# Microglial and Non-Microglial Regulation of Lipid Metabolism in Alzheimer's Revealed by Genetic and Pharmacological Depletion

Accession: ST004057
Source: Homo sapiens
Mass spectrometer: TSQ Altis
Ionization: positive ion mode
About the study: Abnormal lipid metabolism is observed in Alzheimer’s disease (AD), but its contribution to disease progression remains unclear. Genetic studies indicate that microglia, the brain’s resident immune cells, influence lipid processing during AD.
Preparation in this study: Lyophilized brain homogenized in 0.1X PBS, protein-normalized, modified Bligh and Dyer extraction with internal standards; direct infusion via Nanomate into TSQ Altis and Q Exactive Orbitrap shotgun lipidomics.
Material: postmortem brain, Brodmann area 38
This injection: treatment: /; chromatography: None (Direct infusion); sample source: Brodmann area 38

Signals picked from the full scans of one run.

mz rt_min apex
393.2 0.78 1.9e6
299.1 0.78 1.4e6
469.2 0.78 1.1e6
232.1 0.78 1.0e6
354.2 0.78 9.6e5
505.2 0.78 8.5e5
504.3 0.78 6.6e5
264.0 0.78 6.6e5
465.2 0.78 5.9e5
466.2 0.78 3.0e5
464.7 0.78 9.9e4
335.1 0.79 2.5e6
403.2 0.79 2.1e6
272.1 0.79 1.8e6
338.1 0.79 1.6e6
227.0 0.79 1.5e6
226.1 0.79 1.5e6
402.4 0.79 1.1e6
439.4 0.79 8.5e5
536.2 0.79 7.6e5
594.1 0.79 5.8e5
298.2 0.79 4.6e5
453.2 0.79 3.2e5
500.3 0.79 3.1e5
499.3 0.79 2.5e5
501.1 0.79 1.7e5
258.2 0.80 1.5e6
214.1 0.80 1.4e6
315.1 0.80 9.4e5
211.1 0.80 9.2e5
215.0 0.80 7.5e5
259.1 0.80 7.2e5
314.2 0.80 7.0e5
460.2 0.80 6.3e5
281.1 0.80 5.8e5
489.2 0.80 5.5e5
444.2 0.80 4.7e5
458.2 0.80 4.6e5
574.3 0.80 4.3e5
528.3 0.80 4.3e5
493.2 0.80 3.9e5
347.1 0.80 3.7e5
509.3 0.80 3.1e5
280.1 0.80 2.8e5
559.7 0.80 1.5e5
420.2 0.80 1.3e5
457.5 0.80 9.8e4
301.1 0.82 3.2e6
300.2 0.82 2.0e6
398.2 0.82 1.4e6
209.0 0.82 1.2e6
351.2 0.82 1.1e6
441.3 0.82 1.1e6
277.1 0.82 9.2e5
399.2 0.82 9.0e5
560.3 0.82 8.6e5
559.3 0.82 7.3e5
482.2 0.82 6.3e5
502.3 0.82 6.3e5
443.2 0.82 4.1e5
396.1 0.82 3.9e5
563.1 0.82 2.8e5
342.2 0.82 1.5e5
237.1 0.83 2.3e6
293.1 0.83 2.1e6
364.1 0.83 1.4e6
289.1 0.83 1.3e6
552.3 0.83 1.3e6
367.1 0.83 8.2e5
423.2 0.83 6.7e5
422.3 0.83 6.5e5
236.1 0.83 4.2e5
461.2 0.83 3.4e5
454.2 0.83 3.1e5
406.2 0.83 2.6e5
565.1 0.83 2.0e5
239.1 0.84 2.1e6
358.1 0.84 9.6e5
269.0 0.84 9.1e5
597.4 0.84 8.9e5
451.3 0.84 8.5e5
288.1 0.84 8.4e5
238.0 0.84 7.1e5
486.2 0.84 6.5e5
598.4 0.84 5.7e5
397.3 0.84 5.1e5
421.2 0.84 4.4e5
559.0 0.84 4.1e5
361.2 0.84 1.9e5
378.3 0.84 1.7e5
432.1 0.84 9.4e4
491.9 0.84 6.8e4
524.4 0.86 1.0e6
296.1 0.86 9.2e5
521.3 0.86 9.1e5
357.2 0.86 8.6e5
404.3 0.86 8.3e5
297.1 0.86 6.7e5
250.1 0.86 5.2e5
572.2 0.86 4.8e5
